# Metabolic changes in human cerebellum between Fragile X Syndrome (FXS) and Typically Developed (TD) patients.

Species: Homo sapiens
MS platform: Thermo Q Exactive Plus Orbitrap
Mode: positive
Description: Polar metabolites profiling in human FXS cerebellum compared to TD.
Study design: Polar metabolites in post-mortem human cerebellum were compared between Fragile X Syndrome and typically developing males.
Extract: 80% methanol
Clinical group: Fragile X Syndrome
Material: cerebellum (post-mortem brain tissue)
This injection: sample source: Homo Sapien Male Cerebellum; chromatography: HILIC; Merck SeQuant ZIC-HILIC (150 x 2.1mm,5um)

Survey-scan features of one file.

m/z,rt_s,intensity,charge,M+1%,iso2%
150.091,689,3.0e4,-,-,-
610.183,689,2.9e4,-,-,-
139.087,689,2.3e4,-,-,-
155.997,689,1.9e4,-,-,-
133.097,690,9.2e4,-,-,-
988.879,690,8.1e4,-,-,-
933.776,690,5.9e4,-,-,-
988.936,690,5.8e4,-,-,-
183.149,690,2.3e4,-,-,-
174.112,690,2.3e4,-,-,-
195.138,690,2.2e4,-,-,-
98.985,690,2.1e4,-,-,-
198.962,690,1.7e4,-,-,-
988.996,692,5.0e4,-,-,-
158.165,692,2.6e4,-,-,-
228.123,692,2.6e4,-,-,-
753.518,692,2.1e4,-,-,-
988.761,693,1.3e5,-,-,-
988.468,693,9.6e4,-,-,-
88.078,693,9.1e4,-,-,-
933.718,693,6.6e4,-,-,-
712.149,693,4.1e4,-,-,-
138.091,693,2.3e4,-,-,-
130.050,695,1.1e5,-,-,-
129.066,695,6.9e4,-,-,-
87.045,695,4.6e4,-,-,-
100.040,695,3.4e4,-,-,-
418.379,695,3.3e4,-,-,-
84.045,695,3.2e4,-,-,-
210.197,695,3.1e4,-,-,-
124.059,695,2.5e4,-,-,-
256.263,695,2.3e4,-,-,-
125.082,695,2.3e4,-,-,-
149.096,695,2.2e4,-,-,-
190.050,695,2.1e4,-,-,-
156.984,695,1.9e4,-,-,-
154.123,695,1.8e4,-,-,-
140.107,696,3.0e4,-,-,-
182.165,696,2.7e4,-,-,-
152.071,696,2.4e4,-,-,-
472.251,698,3.9e4,-,-,-
183.186,698,2.4e4,-,-,-
238.936,698,2.2e4,-,-,-
189.135,701,5.6e4,-,-,-
285.200,701,2.5e4,-,-,-
290.269,701,2.1e4,-,-,-
124.112,702,3.1e4,-,-,-
199.133,702,2.9e4,-,-,-
933.552,702,2.8e4,-,-,-
89.073,702,2.4e4,-,-,-
144.102,703,8.7e4,-,-,-
933.998,703,6.4e4,-,-,-
156.158,703,2.6e4,-,-,-
272.222,703,2.0e4,-,-,-
188.107,705,2.1e4,-,-,-
258.206,705,2.1e4,-,-,-
166.065,705,2.0e4,-,-,-
180.138,705,1.9e4,-,-,-
164.092,706,3.0e4,-,-,-
712.075,706,2.6e4,-,-,-
185.117,706,2.1e4,-,-,-
116.976,706,2.1e4,-,-,-
152.107,708,3.1e4,-,-,-
156.918,708,2.3e4,-,-,-
114.055,709,3.2e4,-,-,-
325.220,709,2.9e4,-,-,-
989.055,709,2.3e4,-,-,-
124.059,709,2.2e4,-,-,-
300.906,711,2.6e4,-,-,-
166.123,711,2.3e4,-,-,-
294.206,711,2.2e4,-,-,-
160.116,711,2.2e4,-,-,-
855.934,712,5.2e4,-,-,-
103.087,712,5.0e4,-,-,-
88.073,712,4.1e4,-,-,-
297.242,712,2.7e4,-,-,-
285.181,712,2.7e4,-,-,-
219.174,712,2.2e4,-,-,-
124.076,714,2.4e4,-,-,-
536.165,714,2.4e4,-,-,-
250.927,715,6.7e4,-,-,-
309.041,715,3.2e4,-,-,-
229.236,715,2.2e4,-,-,-
209.154,715,2.0e4,-,-,-
755.050,717,3.8e4,-,-,-
933.609,717,3.8e4,-,-,-
830.673,717,3.0e4,-,-,-
126.103,717,2.6e4,-,-,-
171.157,717,2.4e4,-,-,-
219.027,717,2.2e4,-,-,-
147.076,717,2.2e4,-,-,-
173.165,717,2.1e4,-,-,-
132.089,718,2.8e4,-,-,-
221.928,718,2.6e4,-,-,-
117.066,718,2.6e4,-,-,-
87.045,718,2.5e4,-,-,-
126.066,718,1.8e4,-,-,-
336.311,719,2.2e4,-,-,-
174.149,719,2.2e4,-,-,-
154.123,719,2.0e4,-,-,-
